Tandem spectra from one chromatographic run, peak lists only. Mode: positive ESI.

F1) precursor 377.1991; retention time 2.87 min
(84.080 32);(172.086 201);(198.065 47);(200.081 62);(200.129 53);(216.077 98);(243.087 1000);(244.092 143);(301.132 44);(359.133 31)

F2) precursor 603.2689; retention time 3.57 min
(227.059 246);(245.069 458);(246.073 62);(263.080 667);(264.083 62);(281.090 42);(415.164 1000);(416.169 209);(417.168 46);(433.173 48)

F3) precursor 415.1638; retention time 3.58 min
(189.043 40);(209.048 194);(227.059 669);(228.062 112);(245.069 1000);(246.071 123);(263.080 725);(264.085 93);(281.091 55);(413.247 39)

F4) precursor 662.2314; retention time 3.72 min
(267.101 212);(268.105 38);(295.096 1000);(296.100 186);(313.107 113)

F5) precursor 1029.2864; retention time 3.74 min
(353.094 56);(369.066 340);(375.081 77);(387.074 697);(388.083 245);(405.088 46);(699.171 1000);(700.179 327);(701.181 204);(703.170 57)

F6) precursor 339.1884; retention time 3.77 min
(107.050 35);(136.076 342);(137.081 82);(153.091 45);(164.040 38);(164.070 1000);(165.075 79);(182.081 172);(337.167 40);(337.212 52)

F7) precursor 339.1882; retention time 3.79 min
(100.075 53);(107.049 42);(126.092 35);(136.076 416);(137.078 50);(161.097 39);(164.070 1000);(165.074 91);(182.080 144);(260.166 66)

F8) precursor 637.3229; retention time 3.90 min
(287.140 165);(305.150 145);(333.063 116);(343.166 380);(344.172 1000);(345.177 244);(469.258 207);(470.260 55);(512.240 142);(637.324 389)

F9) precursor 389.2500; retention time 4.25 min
(107.050 56);(107.083 86);(123.080 53);(149.096 62);(175.087 51);(290.211 61);(353.185 57);(387.239 107);(389.252 1000)

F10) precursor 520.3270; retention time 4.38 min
(80.054 22);(89.060 20);(121.099 24);(123.041 21);(133.084 36);(384.257 19);(402.267 25);(420.269 46);(518.311 19);(520.327 1000)

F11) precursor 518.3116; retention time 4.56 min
(101.058 29);(246.122 28);(382.241 53);(400.249 99);(401.252 45);(418.260 95);(475.318 25);(515.254 30);(516.338 33);(518.312 1000)

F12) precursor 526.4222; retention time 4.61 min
(114.090 97);(140.145 46);(199.181 147);(216.206 56);(331.078 53);(467.387 85);(468.381 280);(469.384 41);(524.410 35);(526.421 1000)

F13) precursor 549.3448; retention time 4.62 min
(299.175 447);(300.183 1000);(301.187 225);(424.259 132);(425.267 208);(426.271 75);(549.344 343)

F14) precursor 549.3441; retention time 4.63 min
(299.176 473);(300.183 1000);(301.186 212);(424.260 106);(425.267 210);(426.270 55);(549.344 287)

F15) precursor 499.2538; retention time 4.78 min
(231.091 38);(251.096 74);(269.106 417);(270.107 55);(287.116 613);(288.120 80);(305.127 1000);(306.131 131);(323.139 89);(499.259 120)

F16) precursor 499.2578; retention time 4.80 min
(251.093 70);(269.106 374);(270.110 90);(287.115 622);(288.122 86);(305.128 1000);(306.130 147);(386.266 101);(404.283 75);(499.257 139)

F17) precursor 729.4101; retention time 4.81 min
(269.107 241);(286.131 46);(287.117 234);(305.129 702);(306.130 192);(323.138 51);(484.255 54);(499.259 1000);(500.263 367);(501.260 67)

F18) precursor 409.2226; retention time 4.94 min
(95.086 82);(105.068 58);(118.086 1000);(119.091 71);(123.042 81);(147.117 88);(179.072 58);(223.099 79);(229.077 57);(347.223 67)

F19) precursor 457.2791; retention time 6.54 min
(98.983 190);(123.041 84);(147.115 46);(155.009 403);(173.018 58);(175.148 40);(209.079 48);(397.199 75);(455.318 74);(457.278 1000)

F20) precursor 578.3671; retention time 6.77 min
(133.086 59);(137.057 42);(163.068 37);(171.033 39);(221.139 51);(251.127 37);(279.127 37);(335.184 32);(539.267 37);(578.364 1000)

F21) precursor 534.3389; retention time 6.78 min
(80.053 22);(89.060 33);(123.042 29);(133.086 34);(179.067 36);(193.084 23);(307.160 23);(531.322 23);(532.323 26);(534.338 1000)

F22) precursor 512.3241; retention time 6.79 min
(89.059 70);(102.065 28);(123.040 40);(133.085 29);(181.081 29);(193.084 32);(255.236 35);(509.317 34);(509.815 31);(512.326 1000)

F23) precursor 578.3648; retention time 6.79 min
(89.060 54);(123.042 16);(124.079 44);(133.084 45);(144.079 16);(177.109 19);(305.171 16);(575.353 21);(576.379 16);(578.363 1000)

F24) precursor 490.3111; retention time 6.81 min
(80.055 21);(89.059 33);(102.068 20);(123.041 26);(133.085 46);(351.177 20);(419.182 34);(487.307 38);(488.309 20);(490.313 1000)

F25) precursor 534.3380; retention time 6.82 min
(89.058 41);(117.071 10);(123.042 17);(133.087 28);(144.077 17);(177.115 33);(197.068 10);(526.285 10);(531.331 34);(534.337 1000)

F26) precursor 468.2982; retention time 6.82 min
(73.027 31);(89.059 42);(133.085 51);(147.113 28);(242.953 27);(281.135 31);(311.086 31);(411.211 33);(465.292 47);(468.298 1000)

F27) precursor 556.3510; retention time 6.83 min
(495.280 38);(522.255 43);(523.271 147);(524.272 108);(525.288 67);(526.284 44);(535.280 41);(553.279 889);(554.284 619);(556.350 1000)

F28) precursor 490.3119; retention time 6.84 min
(123.079 26);(133.085 38);(137.059 28);(177.115 25);(319.152 16);(403.203 24);(423.204 47);(487.298 33);(487.804 21);(490.310 1000)

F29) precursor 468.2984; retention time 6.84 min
(89.058 43);(102.067 40);(133.083 52);(195.102 26);(251.082 29);(381.195 26);(411.217 55);(465.299 67);(465.792 29);(468.297 1000)

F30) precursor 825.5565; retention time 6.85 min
(133.083 7);(825.556 1000)

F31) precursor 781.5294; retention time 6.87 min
(133.083 6);(223.094 6);(379.195 6);(459.213 6);(779.429 7);(781.528 1000)

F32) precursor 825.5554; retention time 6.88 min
(411.216 16);(825.554 1000)

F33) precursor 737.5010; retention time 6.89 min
(123.041 13);(371.167 12);(735.478 15);(737.502 1000)

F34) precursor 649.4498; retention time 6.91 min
(457.328 23);(647.391 35);(647.450 41);(649.452 1000)

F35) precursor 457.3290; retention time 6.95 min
(107.088 44);(123.040 78);(137.054 56);(165.087 67);(177.088 43);(179.065 55);(209.078 46);(397.182 48);(455.311 188);(457.331 1000)

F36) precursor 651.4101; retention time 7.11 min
(123.041 55);(177.091 42);(181.082 64);(265.178 48);(333.185 39);(648.057 59);(648.412 68);(649.389 61);(649.448 285);(651.410 1000)

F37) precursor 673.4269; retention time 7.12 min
(89.061 39);(124.081 38);(133.086 60);(353.182 53);(385.186 42);(671.349 52);(671.419 73);(673.425 1000)

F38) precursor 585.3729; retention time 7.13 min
(89.059 81);(97.064 48);(133.085 65);(177.112 54);(179.071 49);(195.101 50);(323.148 87);(559.672 48);(583.309 58);(585.372 1000)

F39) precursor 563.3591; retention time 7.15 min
(133.087 84);(209.118 31);(251.084 34);(263.123 44);(267.122 35);(283.118 33);(537.256 31);(549.256 40);(561.397 644);(563.358 1000)

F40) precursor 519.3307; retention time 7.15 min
(89.059 60);(121.062 47);(123.041 71);(144.079 49);(197.077 63);(234.979 47);(271.121 48);(373.230 53);(517.368 936);(519.335 1000)

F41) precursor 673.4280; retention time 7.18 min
(89.060 29);(123.041 26);(133.084 38);(197.080 24);(369.179 27);(471.229 26);(671.415 25);(673.424 1000)

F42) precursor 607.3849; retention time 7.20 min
(123.042 26);(133.085 44);(321.236 27);(343.217 20);(373.278 17);(483.104 19);(604.034 18);(604.382 20);(605.430 82);(607.386 1000)

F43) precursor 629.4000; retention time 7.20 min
(101.069 23);(102.069 21);(123.043 46);(125.036 18);(133.085 24);(209.078 24);(311.140 20);(627.284 20);(627.420 64);(629.398 1000)

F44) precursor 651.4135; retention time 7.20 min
(133.086 42);(177.111 35);(181.084 30);(237.108 43);(321.239 30);(343.222 32);(585.374 39);(648.463 42);(649.450 79);(651.411 1000)

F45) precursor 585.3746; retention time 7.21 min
(123.042 26);(133.086 38);(144.078 32);(193.083 31);(197.076 23);(209.083 23);(237.107 36);(267.120 30);(583.396 26);(585.371 1000)

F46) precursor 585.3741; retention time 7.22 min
(121.063 26);(123.041 33);(133.084 35);(177.088 29);(209.080 22);(221.127 25);(235.094 31);(237.112 28);(267.118 33);(585.372 1000)

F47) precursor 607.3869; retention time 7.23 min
(87.046 22);(89.060 23);(123.079 25);(197.079 35);(321.241 53);(405.221 21);(604.369 40);(604.883 31);(605.423 118);(607.384 1000)

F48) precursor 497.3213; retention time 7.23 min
(123.041 58);(163.073 71);(179.063 89);(179.105 59);(191.063 64);(235.130 65);(237.106 72);(494.804 64);(495.343 124);(497.320 1000)

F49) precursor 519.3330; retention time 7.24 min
(89.057 43);(97.064 31);(133.085 31);(166.090 31);(177.117 36);(195.095 32);(343.221 37);(516.327 64);(517.368 157);(519.333 1000)

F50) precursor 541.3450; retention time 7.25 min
(123.041 43);(133.085 39);(137.055 33);(193.080 39);(195.098 35);(237.108 47);(251.131 29);(481.371 33);(539.291 30);(541.345 1000)

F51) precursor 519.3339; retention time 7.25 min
(123.042 54);(133.088 27);(137.056 30);(195.099 37);(244.098 26);(321.235 31);(343.224 81);(516.326 55);(517.373 211);(519.330 1000)

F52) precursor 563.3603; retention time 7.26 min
(211.094 36);(279.123 44);(321.237 41);(561.342 35);(561.403 113);(563.361 1000)

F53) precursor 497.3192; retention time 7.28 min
(123.041 73);(155.010 79);(197.077 59);(295.148 55);(337.203 52);(495.258 88);(497.319 1000)

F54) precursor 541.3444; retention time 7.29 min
(133.085 56);(139.009 41);(177.113 58);(179.063 48);(179.102 42);(195.098 50);(293.137 40);(333.189 40);(539.396 47);(541.345 1000)

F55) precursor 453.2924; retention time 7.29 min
(121.100 81);(187.148 137);(325.159 98);(337.194 89);(373.227 92);(451.185 85);(453.291 1000)

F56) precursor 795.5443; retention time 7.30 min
(225.072 12);(267.117 17);(351.147 12);(795.544 1000)

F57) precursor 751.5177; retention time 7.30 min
(164.924 14);(211.101 14);(751.519 1000)

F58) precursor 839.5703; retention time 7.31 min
(343.227 20);(837.541 17);(839.572 1000)

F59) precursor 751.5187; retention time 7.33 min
(197.077 28);(343.219 13);(409.220 13);(751.516 1000)

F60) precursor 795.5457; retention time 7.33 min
(255.116 15);(295.153 17);(321.239 19);(437.205 16);(497.280 19);(795.543 1000)

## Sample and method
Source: Ceratotherium simum simum
Instrument: maXis
Preparation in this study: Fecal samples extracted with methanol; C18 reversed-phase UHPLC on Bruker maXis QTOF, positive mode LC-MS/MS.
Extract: methanol
Material: feces
Method: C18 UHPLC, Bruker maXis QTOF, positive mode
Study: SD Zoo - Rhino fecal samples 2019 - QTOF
